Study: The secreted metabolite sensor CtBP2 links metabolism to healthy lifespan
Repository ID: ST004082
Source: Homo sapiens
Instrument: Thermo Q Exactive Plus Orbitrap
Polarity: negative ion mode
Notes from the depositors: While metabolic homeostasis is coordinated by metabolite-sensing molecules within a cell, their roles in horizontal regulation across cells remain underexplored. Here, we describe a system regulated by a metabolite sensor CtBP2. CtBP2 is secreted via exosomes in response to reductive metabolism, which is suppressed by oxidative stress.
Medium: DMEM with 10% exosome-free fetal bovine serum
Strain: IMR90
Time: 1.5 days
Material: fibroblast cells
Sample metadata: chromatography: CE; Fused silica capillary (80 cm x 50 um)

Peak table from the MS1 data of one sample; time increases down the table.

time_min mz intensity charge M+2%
21.82 94.981 5.3e4 - -
21.83 158.925 1.3e4 - -
21.85 108.996 3.6e4 - -
21.85 96.960 8.6e3 - -
21.87 96.968 7.5e3 - -
21.88 108.996 3.9e4 - -
21.89 76.970 1.9e4 - -
21.92 76.970 2.1e4 - -
21.92 80.963 6.9e3 - -
21.95 158.925 1.5e4 - -
21.96 96.960 7.7e3 - -
22.01 76.970 1.8e4 - -
22.02 412.882 9.6e3 - -
22.04 94.981 5.6e4 - -
22.07 76.970 2.0e4 - -
22.08 176.936 5.2e4 - -
22.09 75.562 2.0e4 - -
22.10 96.960 7.9e3 - -
22.14 76.970 2.0e4 - -
22.15 94.981 5.6e4 - -
22.15 75.562 2.1e4 - -
22.22 108.996 4.3e4 - -
22.23 174.947 4.9e4 - -
22.23 76.970 2.1e4 - -
22.28 108.996 3.5e4 - -
22.29 158.925 1.3e4 - -
22.33 158.925 1.4e4 - -
22.35 76.970 2.2e4 - -
22.40 108.996 3.8e4 - -
22.40 80.963 6.0e3 - -
22.41 98.974 9.5e3 - -
22.42 94.981 5.6e4 - -
22.42 108.996 3.9e4 - -
22.42 75.562 2.0e4 - -
22.43 176.936 5.2e4 - -
22.47 158.925 1.4e4 - -
22.50 98.974 9.9e3 - -
22.52 75.562 2.1e4 - -
22.52 80.963 6.8e3 - -
22.53 94.981 5.4e4 - -
